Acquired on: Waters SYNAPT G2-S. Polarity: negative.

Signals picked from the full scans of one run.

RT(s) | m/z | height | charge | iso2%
734 | 889.570 | 4.8e2 | - | -
734 | 534.354 | 4.7e2 | - | -
734 | 753.528 | 4.4e2 | - | -
734 | 728.552 | 3.4e2 | - | -
734 | 309.174 | 3.4e2 | - | -
734 | 899.575 | 3.2e2 | - | -
734 | 411.385 | 2.8e2 | - | -
735 | 824.524 | 1.1e3 | - | -
735 | 736.524 | 7.9e2 | 1 | -
735 | 846.436 | 6.7e2 | 1 | -
735 | 700.513 | 4.8e2 | - | -
735 | 796.526 | 4.6e2 | - | -
735 | 866.555 | 4.1e2 | - | -
735 | 728.522 | 3.4e2 | - | -
735 | 966.428 | 3.1e2 | - | -
735 | 854.517 | 2.6e2 | - | -
736 | 744.494 | 5.8e2 | - | -
736 | 846.447 | 5.7e2 | - | -
736 | 699.499 | 5.6e2 | - | -
736 | 563.372 | 4.0e2 | - | -
736 | 814.541 | 3.7e2 | - | -
736 | 752.556 | 3.6e2 | - | -
736 | 665.417 | 3.5e2 | - | -
737 | 502.297 | 3.1e2 | - | -
737 | 862.510 | 2.6e2 | - | -
739 | 869.482 | 3.2e2 | - | -
740 | 770.533 | 6.2e2 | - | -
740 | 513.321 | 2.7e2 | - | -
742 | 425.363 | 1.3e3 | 1 | -
742 | 504.413 | 3.3e2 | - | -
742 | 824.458 | 3.2e2 | - | -
742 | 798.445 | 2.9e2 | - | -
743 | 795.558 | 8.9e2 | 1 | -
743 | 832.485 | 6.8e2 | 1 | -
743 | 885.566 | 3.8e2 | - | -
743 | 794.577 | 3.0e2 | - | -
744 | 745.544 | 4.7e2 | - | -
744 | 383.353 | 4.7e2 | - | -
744 | 789.548 | 3.1e2 | - | -
745 | 846.555 | 4.3e2 | - | -
745 | 747.495 | 3.7e2 | - | -
745 | 701.508 | 2.6e2 | - | -
746 | 449.436 | 8.0e2 | 1 | -
746 | 503.410 | 6.5e2 | - | -
746 | 806.602 | 3.4e2 | - | -
747 | 478.295 | 8.3e2 | - | -
748 | 872.569 | 3.9e2 | - | -
748 | 381.373 | 2.5e2 | - | -
749 | 850.472 | 3.5e2 | - | -
749 | 443.246 | 3.0e2 | - | -
749 | 780.477 | 3.0e2 | - | -
749 | 495.310 | 2.5e2 | - | -
751 | 297.243 | 7.9e2 | - | -
751 | 693.457 | 5.1e2 | - | -
751 | 720.489 | 2.5e2 | - | -
752 | 776.536 | 7.2e2 | - | -
752 | 248.973 | 2.8e2 | - | -
753 | 789.525 | 5.9e2 | - | -
753 | 819.510 | 4.6e2 | - | -
753 | 818.510 | 3.3e2 | - | -
753 | 787.489 | 2.7e2 | - | -
753 | 732.555 | 2.5e2 | - | -
754 | 872.550 | 6.8e2 | - | -
754 | 498.263 | 6.7e2 | - | -
754 | 879.589 | 6.5e2 | - | -
754 | 816.651 | 4.8e2 | - | -
754 | 795.572 | 4.7e2 | - | -
754 | 901.556 | 2.6e2 | - | -
755 | 536.503 | 6.2e2 | 1 | -
755 | 572.484 | 4.2e2 | - | -
755 | 821.534 | 4.0e2 | - | -
755 | 687.538 | 3.1e2 | - | -
755 | 762.480 | 2.7e2 | - | -
755 | 797.525 | 2.6e2 | - | -
756 | 476.272 | 6.7e2 | - | -
756 | 803.564 | 4.2e2 | - | -
756 | 817.490 | 3.8e2 | - | -
756 | 572.478 | 3.3e2 | - | -
756 | 550.527 | 3.3e2 | - | -
756 | 669.451 | 2.5e2 | - | -
757 | 787.511 | 6.9e2 | - | -
757 | 788.542 | 5.9e2 | - | -
757 | 341.269 | 4.7e2 | - | -
757 | 844.469 | 3.3e2 | - | -
757 | 848.532 | 2.7e2 | - | -
758 | 719.523 | 4.8e2 | - | -
758 | 869.512 | 2.8e2 | - | -
758 | 886.575 | 2.5e2 | - | -
759 | 662.441 | 1.7e3 | 1 | -
759 | 666.403 | 1.1e3 | 1 | 25
759 | 719.471 | 8.1e2 | - | -
759 | 744.490 | 6.6e2 | - | -
759 | 904.586 | 6.5e2 | - | -
759 | 846.528 | 6.5e2 | - | -
759 | 554.517 | 6.5e2 | 1 | -
759 | 549.524 | 6.3e2 | - | -
759 | 816.657 | 5.9e2 | 1 | -
759 | 869.471 | 5.2e2 | - | -
759 | 816.496 | 3.8e2 | - | -
759 | 324.254 | 3.5e2 | - | -
